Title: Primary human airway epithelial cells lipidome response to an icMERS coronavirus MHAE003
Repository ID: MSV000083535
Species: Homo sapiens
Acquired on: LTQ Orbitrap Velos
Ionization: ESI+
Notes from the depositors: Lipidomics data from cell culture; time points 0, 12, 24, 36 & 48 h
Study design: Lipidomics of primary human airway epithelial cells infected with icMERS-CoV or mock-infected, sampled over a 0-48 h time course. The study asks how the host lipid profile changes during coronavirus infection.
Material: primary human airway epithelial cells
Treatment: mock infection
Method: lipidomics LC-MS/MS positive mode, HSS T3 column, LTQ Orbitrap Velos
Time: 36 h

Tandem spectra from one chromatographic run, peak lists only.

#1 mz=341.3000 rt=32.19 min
285.2546:100 267.1968:56 313.3268:29 97.0809:28 95.0764:27 323.3398:24 109.0596:24 296.2953:23 123.0585:21 111.0624:19

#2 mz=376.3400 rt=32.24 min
359.3441:100 358.3969:89 293.2623:56 302.3047:12 292.1599:10 320.3021:8 305.3700:7 222.1099:7 191.2108:7 209.2014:7

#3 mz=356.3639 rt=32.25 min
231.2280:100 339.3625:88 296.3354:18 340.4228:16 273.2638:13 311.3430:12 310.3763:11 338.4129:10 245.2222:7 301.2296:7

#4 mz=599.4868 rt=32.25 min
487.3624:100 599.4872:54 363.2736:18 333.2393:13 445.3644:13 475.3987:4 584.4638:3 140.1068:3 209.1506:3 527.4427:2

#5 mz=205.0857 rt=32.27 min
135.1145:100 149.0892:96 187.1947:37 177.1121:12 145.0256:11 159.1909:8 188.0045:7 148.1796:5 169.1419:5 83.1030:5

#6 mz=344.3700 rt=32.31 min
243.1764:100 299.3346:58 326.3943:41 327.3330:26 201.2109:20 308.3275:15 217.1690:14 149.1574:8 261.3263:8 187.1089:7

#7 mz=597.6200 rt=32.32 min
299.3005:100 579.5453:59 298.2968:55 300.3121:51 580.4947:28 537.5191:22 541.4484:18 523.4837:16 539.4898:15 516.4265:10

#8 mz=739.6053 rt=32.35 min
721.6316:100 665.5514:46 679.6993:45 399.3425:24 641.6322:19 607.6666:18 731.1461:17 370.4426:15 654.3350:15 549.3973:13

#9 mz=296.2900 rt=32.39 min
278.2240:100 239.1878:74 268.3181:67 213.1111:58 279.2950:55 266.3260:46 184.1087:41 226.2828:37 240.2678:32 212.2005:30

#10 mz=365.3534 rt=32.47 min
347.3505:100 329.3936:19 307.2920:13 123.0562:12 309.3267:10 350.3226:9 319.2778:7 289.3350:7 333.2469:7 323.3175:7

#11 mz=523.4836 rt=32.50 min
506.4809:100 505.4071:69 465.4801:38 463.4150:12 487.5132:9 329.4084:7 312.3583:6 467.4049:6 311.3670:5 449.4290:4

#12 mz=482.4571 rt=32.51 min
465.4504:100 464.4861:95 437.4267:47 425.7656:17 408.3055:16 447.4391:15 419.3815:14 426.6835:13 463.5264:11 436.4579:10

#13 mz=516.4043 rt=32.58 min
471.4618:100 498.4981:63 460.3777:30 404.4540:27 499.4949:23 453.4037:16 389.4534:15 497.6980:14 459.4826:11 345.3159:9

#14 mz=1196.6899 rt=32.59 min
1111.8297:100 1110.0660:98 1076.8977:85 1179.0234:82 1178.2388:78 1124.9689:72 940.3179:70 1121.3872:62 1138.8993:58 770.7561:56

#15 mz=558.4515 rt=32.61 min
540.5447:100 541.4471:88 499.4040:32 502.2824:28 539.6974:26 498.4485:24 495.4854:23 513.4957:20 515.3408:19 500.5362:16

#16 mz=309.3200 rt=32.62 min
291.2598:100 239.2900:51 109.0580:46 123.0871:40 165.1397:31 95.0753:31 151.0981:30 137.0860:23 97.0599:23 83.0945:22

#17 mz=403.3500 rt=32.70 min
384.3588:100 366.3661:61 385.3551:28 367.3333:12 403.3448:7 356.3802:5 272.2239:4 175.1246:4 254.1779:4 176.1391:4

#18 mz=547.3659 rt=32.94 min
529.5198:100 530.4011:34 528.3862:25 515.4818:25 487.4623:24 490.4088:21 489.5009:13 491.4460:12 434.4386:12 511.4681:10

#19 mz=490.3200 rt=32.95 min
378.1904:100 434.2533:56 377.1874:41 490.3152:10 322.1285:8 433.2492:8 321.1244:7 252.1666:3

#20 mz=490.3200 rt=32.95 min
434.2849:100 473.3982:27 433.3069:22 378.2428:9 434.9438:5 472.4906:4 377.2119:4

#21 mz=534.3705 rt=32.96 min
433.2498:100 377.1876:93 489.3127:35 321.1249:5 138.1276:2

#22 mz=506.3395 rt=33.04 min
488.5290:100 489.4583:26 448.4728:17 487.7644:16 449.8090:16 433.3574:14 394.3528:12 471.3499:11 461.3932:11 497.7241:9

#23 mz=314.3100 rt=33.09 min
278.2890:100 297.2997:75 296.3104:66 252.2985:10 272.3318:4

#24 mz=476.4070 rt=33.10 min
364.3274:100 321.2906:19 458.4236:15 459.3336:14 420.3862:6 457.4679:6 209.1221:6 365.3362:5 235.1643:3 347.3770:3

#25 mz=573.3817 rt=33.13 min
555.5587:100 554.5332:54 515.4785:41 517.4599:30 461.5238:21 556.5503:19 513.4551:13 286.3466:12 538.4952:11 516.4655:10

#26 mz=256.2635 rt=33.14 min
238.2248:100 239.2211:47 196.2271:45 195.2028:29 197.1791:15 84.0929:14 152.1260:8 97.0807:7 210.0471:6 140.9968:6

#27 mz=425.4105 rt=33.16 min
410.4149:100 407.4308:45 270.2480:31 156.0998:22 392.4342:21 138.0995:18 369.3467:16 406.4425:14 408.4191:13 384.2638:13

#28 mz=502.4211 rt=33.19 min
390.3489:100 484.4560:42 485.4035:26 347.2927:22 467.2911:17 446.3126:10 457.3674:8 483.5184:8 445.3389:6 235.1945:5

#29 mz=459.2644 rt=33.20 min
404.2572:100 403.2812:44 442.3919:10 441.4566:4 443.3241:4 405.0550:2

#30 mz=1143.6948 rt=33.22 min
1125.8280:100 837.6339:88 1052.3470:52 1084.0771:45 777.3982:41 1107.7609:40 1043.3774:39 1134.8823:38 859.8629:35 1127.2639:31

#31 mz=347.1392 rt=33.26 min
291.1049:100 329.3263:15 291.7247:10 328.3654:7 235.2194:3 123.1040:2 151.1410:2 179.1842:2

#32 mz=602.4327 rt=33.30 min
515.3587:100 584.5165:41 585.5626:15 583.6052:11 489.4658:10 542.4606:8 401.4897:7 490.5413:7 544.5196:5 557.4485:4

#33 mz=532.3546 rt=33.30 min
476.3325:100 514.4558:87 515.4292:36 513.7321:28 475.4040:28 487.5009:23 474.4196:16 472.4200:15 469.3987:13 420.4066:13

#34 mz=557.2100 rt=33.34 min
540.0656:100 538.6758:13 340.0702:10 183.1749:9 501.4371:5 445.4611:3 500.4236:3 540.7776:2 438.5273:2 444.4333:2

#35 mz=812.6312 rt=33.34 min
207.9977:100 184.0731:70 605.5486:27 120.9659:15 627.5319:11 629.4660:5 110.0213:5 124.9994:3 146.9826:2 671.4765:2

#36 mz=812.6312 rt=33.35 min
515.3928:100 627.6607:47 794.7095:31 298.3311:30 207.9596:29 605.7010:28 753.6085:27 725.6230:23 714.7910:14 184.0314:10

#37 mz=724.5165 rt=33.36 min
210.2054:100 630.6490:46 255.2551:17 625.6248:16 626.6575:16 706.6722:11 196.1534:8 707.6416:7 705.8522:6 599.7054:5

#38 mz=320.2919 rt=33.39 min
302.2752:100 301.3319:43 123.0631:22 303.2500:15 249.2717:12 235.2928:11 278.2753:9 260.1782:8 166.1395:8 193.1816:8

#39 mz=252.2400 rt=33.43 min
180.1363:100 138.0993:28 153.1324:26 140.1039:20 195.1486:10 155.1371:6 113.1042:4

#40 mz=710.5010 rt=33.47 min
196.1767:100 692.6404:16 195.0361:15 569.6356:9 652.5959:9 650.5485:8 691.7627:8 693.6058:7 674.7714:6 651.5695:6

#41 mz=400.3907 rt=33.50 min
382.3943:100 342.2754:34 383.3608:27 311.3382:15 300.2026:14 381.3831:9 355.3902:9 341.2922:8 337.2930:7 344.2699:7

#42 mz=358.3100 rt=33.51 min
340.3621:100 341.2375:44 274.1862:37 302.1741:26 273.1971:19 232.2142:17 296.3549:14 322.3561:13 301.3148:10 297.2731:9

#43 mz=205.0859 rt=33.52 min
149.0782:100 135.0520:70 187.1633:67 163.1782:65 121.0767:31 188.1140:25 135.8602:13 163.8620:13 177.1588:8 159.1862:8

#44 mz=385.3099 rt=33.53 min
217.0627:100 367.3276:18 366.3654:9 189.0385:9 325.2926:6 323.3223:5 217.7465:4 324.3064:4 301.2702:3 329.2867:3

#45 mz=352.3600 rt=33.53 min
334.3829:100 240.2771:87 268.3212:77 282.3150:72 212.2486:68 226.2625:60 335.3767:53 296.3557:49 198.2375:44 184.1918:30

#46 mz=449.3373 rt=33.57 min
431.4391:100 391.3788:17 389.4108:13 393.3066:10 413.4417:9 432.2863:7 403.3986:6 181.0988:6 123.0703:5 375.3357:5

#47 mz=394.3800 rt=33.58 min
376.3884:100 377.3020:59 336.3783:37 352.3783:18 359.3342:10 366.3993:9 375.4453:6 296.3011:5 282.2490:5 109.1013:5

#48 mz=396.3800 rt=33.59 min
354.4007:100 378.3812:36 368.4058:27 379.3321:9 360.3861:7 336.3652:6 151.1233:5 377.3816:5 340.2693:3 366.3957:3

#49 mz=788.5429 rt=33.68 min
603.6230:100 770.6351:97 754.6362:23 184.0190:21 752.6724:15 771.5931:10 675.6505:8 634.6418:6 703.5215:5 676.6056:5

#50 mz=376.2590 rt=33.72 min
358.3684:100 320.3674:75 222.2129:54 293.3321:35 359.3254:31 236.2298:26 302.2284:19 341.3086:12 313.3138:12 331.3158:10

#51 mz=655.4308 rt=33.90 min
637.4499:100 638.4739:45 599.4601:40 328.3696:39 597.5605:35 595.5760:19 581.5582:14 579.6131:12 570.3351:12 567.6715:11

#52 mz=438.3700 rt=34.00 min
391.4065:100 420.4179:32 393.3260:30 340.3274:22 392.3482:11 421.3706:9 382.2646:9 403.3481:4 375.4120:3 402.4034:2

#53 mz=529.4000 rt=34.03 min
473.3365:100 511.5209:76 471.4798:15 512.4818:13 510.6547:11 455.4316:10 403.3949:8 483.5087:8 485.4821:7 482.5458:7

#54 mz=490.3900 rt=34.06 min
473.4366:100 472.5137:16 273.1216:13 391.4343:6 305.1965:5 455.4029:5 434.3690:4 329.2151:4 471.4348:4 151.1975:2

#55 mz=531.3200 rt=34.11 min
475.3401:100 419.2816:10 475.9702:7 513.5425:2

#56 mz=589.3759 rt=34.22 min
571.5684:100 530.5479:75 529.5337:59 526.5341:46 531.5704:39 477.4984:36 544.5328:32 533.4329:30 570.6171:28 572.5988:15

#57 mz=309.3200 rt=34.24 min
109.0706:100 95.0091:78 151.1719:53 137.0792:53 111.0837:47 253.2421:39 165.2075:28 251.3071:28 99.1337:24 263.2901:23

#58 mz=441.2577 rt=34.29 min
385.2407:100 395.3290:21 423.4017:15 424.4308:11 327.3287:8 422.4287:7 385.8454:6 315.2353:5 339.2307:4 413.4289:4

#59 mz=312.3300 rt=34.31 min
294.3101:100 241.2863:38 227.2044:32 213.1922:23 295.1770:21 242.2171:20 228.1747:19 240.2903:18 184.2180:11 226.2656:11

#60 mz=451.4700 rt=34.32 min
434.5174:100 378.4387:48 433.4877:38 123.1231:10 169.1428:4 419.4619:3 395.3351:3 415.4535:3 377.4570:3 312.3501:3

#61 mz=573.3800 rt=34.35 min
555.4967:100 517.3853:19 554.7747:15 531.4495:8 515.4932:7 556.5038:5 286.3422:5 287.3324:4 513.4134:4 516.4111:3

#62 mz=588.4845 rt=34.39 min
530.4302:100 487.2943:13 227.9714:7 425.1654:7 369.8058:7 260.9420:7 102.0923:7 546.6302:6 239.0875:6 371.6656:6

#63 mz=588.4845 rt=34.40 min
543.4371:100 530.5631:83 570.5479:71 571.6017:27 476.5236:21 569.6566:15 544.4564:15 475.4767:15 531.7009:14 483.4514:9

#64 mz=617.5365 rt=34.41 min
530.5081:100 599.5664:30 559.3260:8 505.4872:8 475.4003:7 600.4083:7 561.4315:7 581.4329:6 518.4565:6 504.5907:5

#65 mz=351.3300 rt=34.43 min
333.3357:100 321.3482:51 305.3418:16 320.3596:14 207.2342:14 315.3323:14 267.2475:13 165.2135:11 253.2588:11 295.3288:11

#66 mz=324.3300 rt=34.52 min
324.3319:100 306.2843:44 279.2456:20 268.2656:13 307.2550:12 235.2358:11 296.3011:9 123.1014:8 264.3058:8 109.1452:7

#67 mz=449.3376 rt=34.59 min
431.4349:100 393.3077:11 389.3190:11 391.3523:9 432.3757:8 413.4956:7 123.0707:7 375.4207:5 151.1325:4 417.4505:4

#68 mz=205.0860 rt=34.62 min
149.0539:100 187.1531:79 177.1944:30 145.0381:14 164.0606:12 188.2106:12 147.0896:10 144.1900:10 109.1128:10 161.0921:9

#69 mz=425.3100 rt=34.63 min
369.3176:100 341.2947:24 407.4236:24 406.4782:18 99.1333:11 313.2613:9 140.1504:8 351.4229:6 219.1742:6 155.1458:5

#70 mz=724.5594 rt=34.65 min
630.5298:100 518.4061:14 195.0359:12 184.0738:4 116.9678:3 199.1666:3 604.5342:2

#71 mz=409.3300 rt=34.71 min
353.3181:100 391.4344:29 123.1183:9 390.4537:8 353.9289:5 373.4193:5 109.0814:3 151.1047:3 349.3712:2 137.0932:2

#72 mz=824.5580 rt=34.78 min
806.6154:100 639.6670:84 765.6614:60 737.6398:25 683.6704:22 764.6753:18 739.3445:18 641.5549:17 766.7095:16 781.6287:14

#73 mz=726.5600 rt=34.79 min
630.5295:100 632.5341:30 184.0732:29 518.4043:25 146.9813:7 543.4774:6 631.5386:6 476.3811:4 542.4871:4 676.0242:4

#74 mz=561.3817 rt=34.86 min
543.5521:100 542.4992:33 516.4175:30 505.4136:30 503.3698:24 501.5294:17 515.2824:14 544.4930:12 529.5659:9 525.6973:9

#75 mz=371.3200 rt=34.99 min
353.3519:100 259.1720:97 241.1272:32 335.3325:31 329.3398:28 128.9697:28 147.0155:24 315.3285:21 328.6922:12 354.2275:6

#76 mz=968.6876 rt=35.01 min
227.2003:100 171.1378:24 283.2629:23 111.0440:3

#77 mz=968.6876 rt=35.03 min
227.1420:100 283.2292:46 951.7318:19 950.7190:3 855.9336:3 255.2612:2 271.2648:2 543.5958:2 359.1700:2

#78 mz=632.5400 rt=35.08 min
519.4825:100 520.4387:81 477.4795:24 518.4938:21 476.4757:17 478.4799:9 521.1356:4 364.3014:4 475.4438:4 616.5979:3

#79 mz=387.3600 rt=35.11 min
369.3830:100 331.2127:41 368.4350:28 370.3842:22 219.1831:19 261.1854:12 217.2164:8 177.2250:8 303.2790:8 329.3461:7

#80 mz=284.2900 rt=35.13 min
267.2658:100 242.2641:57 239.2446:54 224.2137:50 256.2090:28 186.1141:26 249.1967:24 178.2004:22 226.1555:22 241.0842:17

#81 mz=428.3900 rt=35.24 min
410.4081:100 411.3982:52 398.4689:16 368.3937:16 372.2504:15 300.3738:13 216.1663:11 382.4351:9 339.3764:8 318.8906:7

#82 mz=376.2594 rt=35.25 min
358.3491:100 293.2600:36 359.2843:27 357.3943:21 334.3513:13 302.2356:13 320.2729:13 207.1722:10 109.0371:9 341.3465:9

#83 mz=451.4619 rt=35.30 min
140.0650:100 433.4363:31 377.4156:18 434.4994:5 395.3812:4 391.4620:3

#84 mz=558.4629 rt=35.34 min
540.4997:100 541.4502:13 502.3839:11 446.3813:4 495.5093:2 523.5063:2

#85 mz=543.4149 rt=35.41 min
342.3405:100 341.3517:83 525.4753:35 487.4262:27 343.3864:20 431.3757:16 500.4338:11 524.5024:9 526.4022:8 485.4059:6

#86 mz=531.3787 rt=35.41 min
377.1877:100 419.1983:72 433.2500:61 475.2604:37 489.3131:10 227.0828:7 363.1352:7 321.1250:7 269.0933:5 325.1559:3

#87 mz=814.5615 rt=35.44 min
796.6772:100 629.6389:96 797.7816:38 702.6227:37 780.6594:33 339.4095:28 184.0731:24 673.6636:20 755.7024:15 756.6858:12

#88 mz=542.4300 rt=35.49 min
542.4304:100 341.3239:75 342.3270:61 340.3208:37 123.1168:35 124.1201:19 284.2666:6 301.2929:6 300.2900:4 285.2698:4

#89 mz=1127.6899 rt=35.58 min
1109.8212:100 742.1023:84 1068.9673:74 1091.8872:54 1042.8491:53 1067.9927:47 1015.9318:40 1069.8228:38 1056.0100:34 807.5802:34

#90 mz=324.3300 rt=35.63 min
307.3331:100 289.3033:62 254.2586:20 240.2006:20 226.2752:18 212.0909:15 198.2310:14 279.2214:13 86.1152:12 268.3274:11

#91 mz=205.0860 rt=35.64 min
149.1654:100 163.0919:57 135.1806:44 187.1787:31 123.1164:20 188.2005:17 148.1541:14 109.0822:10 190.1392:6 161.1224:6

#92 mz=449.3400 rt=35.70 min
431.4381:100 389.3484:23 413.3886:10 393.3892:10 432.1357:8 391.3868:8 419.4510:7 430.5210:6 417.4662:6 123.0653:6

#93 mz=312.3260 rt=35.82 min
294.2967:100 295.2523:18 284.3174:12 256.3005:12 252.2998:12 276.3020:10 268.3068:10 255.2998:9 270.3307:9 280.3054:9

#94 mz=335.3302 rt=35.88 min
109.1011:100 123.1167:85 95.0855:67 125.0960:49 97.1012:48 111.1168:42 121.1011:42 107.0855:40 149.1323:39 137.1323:36

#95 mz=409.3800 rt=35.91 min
391.3956:100 353.2809:50 409.3799:42 364.3915:34 390.3795:18 373.3969:13 335.2878:10 381.3660:8 123.0553:8 282.2825:8

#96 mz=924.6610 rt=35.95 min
227.2003:100 283.2630:17 171.1378:16 111.0440:3

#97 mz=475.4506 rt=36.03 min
457.5102:100 419.3107:44 363.3188:35 458.5092:17 364.3522:17 149.0765:10 123.0812:10 191.1729:10 151.1521:9 417.4560:9

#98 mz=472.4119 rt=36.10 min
454.5224:100 455.5325:66 427.4426:47 416.3294:39 248.2318:36 437.4313:20 414.3775:18 230.1102:18 453.4994:16 409.4088:16

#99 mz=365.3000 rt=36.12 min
347.3597:100 309.2794:18 329.3292:13 307.3546:11 281.2838:11 123.1074:8 179.1904:8 337.3976:7 348.0610:7 165.0877:7

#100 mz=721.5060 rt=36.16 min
703.6584:100 661.5593:66 663.5823:64 702.6713:63 184.0257:53 623.6465:49 608.7178:44 609.6945:44 606.7095:36 704.6167:34
